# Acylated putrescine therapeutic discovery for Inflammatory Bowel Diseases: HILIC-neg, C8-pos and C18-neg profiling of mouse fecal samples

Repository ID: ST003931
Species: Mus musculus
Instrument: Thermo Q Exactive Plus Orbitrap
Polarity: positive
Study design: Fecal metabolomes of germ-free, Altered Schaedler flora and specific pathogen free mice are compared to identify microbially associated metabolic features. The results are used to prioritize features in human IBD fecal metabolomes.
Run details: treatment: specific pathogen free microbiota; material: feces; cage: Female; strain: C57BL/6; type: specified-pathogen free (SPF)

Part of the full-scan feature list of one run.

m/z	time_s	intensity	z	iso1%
279.159	244	1.4e7	1	18
301.141	244	2.7e6	1	17
375.289	244	3.6e6	1	27
258.279	245	5.6e6	1	18
373.766	246	2.1e6	2	31
316.321	246	1.5e7	1	19
746.525	246	6.2e6	1	41
470.332	247	1.9e6	2	48
328.321	248	4.6e6	1	21
298.274	248	2.0e6	1	22
267.172	249	2.5e6	1	13
236.071	250	8.1e6	1	11
332.331	251	2.1e6	1	25
413.266	251	1.9e6	1	27
408.311	252	1.2e7	1	25
411.301	252	3.7e6	2	47
332.316	252	2.7e6	1	22
804.568	253	2.1e6	1	46
477.340	253	2.0e6	2	53
455.327	253	1.9e6	2	53
295.227	253	1.3e7	1	20
317.208	253	3.5e6	1	19
277.216	254	7.3e6	1	19
297.203	254	7.4e6	1	16
257.211	254	2.3e6	1	17
318.300	254	2.1e6	1	23
399.250	255	5.4e6	1	22
354.336	255	2.2e6	1	24
310.237	255	2.2e6	1	20
300.289	256	1.3e7	1	20
322.272	256	8.7e6	1	19
282.279	256	6.6e6	1	20
330.210	257	2.4e6	1	21
355.284	260	2.3e6	-	-
279.232	260	9.5e6	1	19
506.361	260	2.5e6	2	54
550.387	260	1.9e6	2	65
330.336	260	6.4e7	1	21
440.322	260	3.5e6	2	50
528.374	260	2.3e6	2	56
484.348	260	2.3e6	2	50
395.277	261	6.0e6	1	24
255.232	261	2.6e6	1	20
302.305	263	1.4e7	1	19
324.287	263	4.2e6	1	22
286.310	264	7.6e6	1	21
410.326	267	1.2e8	1	26
357.278	267	7.8e7	1	26
785.592	267	3.1e7	1	54
807.574	267	2.3e7	1	52
415.281	267	1.4e7	1	28
375.289	267	8.9e6	1	28
424.341	267	4.3e6	1	33
339.268	267	3.8e6	1	26
297.242	267	6.0e6	1	20
713.532	268	2.0e6	1	46
535.382	268	2.1e6	2	60
319.224	268	2.5e6	-	-
579.408	268	1.9e6	2	62
281.247	269	1.6e7	1	20
299.258	269	6.1e6	1	22
263.237	269	4.4e6	1	18
316.284	269	2.4e6	1	17
557.395	269	2.3e6	2	55
469.342	269	2.2e6	2	50
513.369	269	1.9e6	1	24
372.347	269	1.9e6	1	22
321.240	269	8.6e6	1	21
357.355	269	3.0e6	1	14
356.352	270	1.2e7	-	-
590.426	271	4.9e6	1	36
326.269	271	2.4e6	1	20
546.400	271	9.9e6	1	34
458.347	272	1.7e7	1	26
502.373	272	1.6e7	1	30
414.321	272	1.5e7	1	26
370.295	272	1.0e7	1	23
397.294	272	2.2e6	1	26
313.273	273	5.4e6	1	20
312.326	274	2.0e6	1	20
236.071	275	9.4e6	1	11
634.452	275	2.0e6	-	-
497.360	276	2.0e6	-	-
586.416	278	1.9e6	2	72
564.403	279	2.1e6	2	69
542.390	279	2.1e6	1	21
467.313	280	6.0e6	1	28
538.317	280	2.5e6	1	32
375.250	280	6.2e6	1	24
353.268	280	4.5e6	1	22
341.209	280	2.1e6	1	18
325.235	281	7.4e7	1	18
627.480	281	1.4e7	1	39
320.279	281	8.4e6	1	18
427.320	281	2.6e6	1	28
635.466	281	2.1e6	1	36
303.253	282	5.4e7	1	19
285.242	282	4.3e7	1	18
334.295	282	2.2e6	-	-
346.276	282	2.2e6	1	20
520.340	282	3.0e6	-	-
625.501	282	2.0e6	1	43
283.263	283	3.8e7	1	20
265.252	283	1.2e7	1	20
424.363	283	2.8e6	1	25
468.389	283	2.8e6	1	28
323.255	283	1.3e7	1	19
318.300	283	5.4e6	1	22
247.242	283	2.3e6	1	23
332.316	283	1.9e6	1	20
502.316	285	1.1e8	1	32
485.290	285	5.8e7	1	33
516.332	285	1.3e7	1	33
543.343	285	1.2e7	1	32
528.312	285	3.5e6	1	32
507.271	286	7.5e6	1	33
337.201	286	3.0e6	1	22
358.368	288	1.2e7	1	24
593.424	289	2.1e6	2	61
236.071	290	9.1e6	1	11
352.321	292	4.0e6	1	24
496.340	292	9.7e6	1	27
324.289	293	8.1e6	1	21
346.271	293	3.6e6	1	22
457.329	294	2.1e6	1	28
369.384	295	8.7e6	1	25
339.250	297	6.2e6	1	20
317.268	297	4.1e6	1	20
299.258	298	2.7e6	1	18
420.332	298	4.4e6	-	-
393.240	298	3.2e6	-	-
377.266	298	9.0e7	1	23
355.284	298	5.7e7	1	23
263.237	298	2.1e7	1	19
372.311	298	2.0e7	1	23
337.273	298	2.0e7	1	22
245.226	298	5.9e6	1	17
386.326	298	5.1e6	1	26
398.307	298	2.7e6	1	23
336.326	298	2.4e6	-	-
739.529	298	2.2e6	1	46
622.444	300	2.0e6	2	62
522.355	303	2.8e6	1	30
301.214	305	3.3e6	1	20
256.263	305	4.5e7	1	17
296.258	305	1.0e7	1	20
278.245	305	5.5e6	1	17
279.232	306	4.9e6	1	18
510.355	309	5.4e7	1	28
471.344	309	4.4e6	1	32
532.337	309	4.3e6	1	29
566.348	309	3.1e6	-	-
407.315	310	2.3e6	1	28
362.326	311	8.2e6	1	23
388.322	311	3.9e6	1	23
374.306	312	8.3e6	1	20
373.311	312	2.3e6	-	-
686.574	313	3.9e7	-	-
438.297	313	3.0e6	-	-
415.237	313	2.7e6	-	-
714.514	313	2.4e6	-	-
326.306	314	3.3e6	1	24
693.535	314	3.8e6	-	-
687.577	314	1.6e7	-	-
680.534	314	6.6e6	2	85
654.332	314	2.5e6	1	51
331.284	314	2.3e9	1	21
313.273	314	1.3e9	1	20
353.266	314	3.3e8	1	20
683.543	314	1.3e8	1	45
239.237	314	8.6e7	1	17
257.247	314	3.7e7	1	17
515.396	314	1.2e7	1	27
221.226	314	1.1e7	-	-
271.263	314	1.0e7	1	17
369.240	314	6.6e6	-	-
526.314	314	2.4e6	-	-
1037.771	314	2.1e6	1	62
348.310	315	6.2e8	1	20
691.529	315	2.7e7	1	47
685.549	315	1.2e7	-	-
690.532	315	6.4e6	-	-
515.898	316	7.9e6	-	-
222.230	316	2.3e6	-	-
688.579	316	4.3e6	-	-
651.534	316	2.0e6	1	45
745.513	317	4.6e6	1	59
685.577	317	8.7e6	-	-
713.510	317	6.2e6	-	-
712.590	320	3.4e6	1	42
357.300	320	3.4e7	1	24
339.289	320	1.2e7	-	-
374.326	320	4.3e6	1	26
709.561	320	4.0e6	1	53
265.252	321	4.9e6	-	-
340.292	321	2.6e6	-	-
379.282	322	1.5e7	1	23
346.274	322	8.9e6	1	22
717.545	322	3.7e6	1	40
727.600	322	2.0e6	1	45
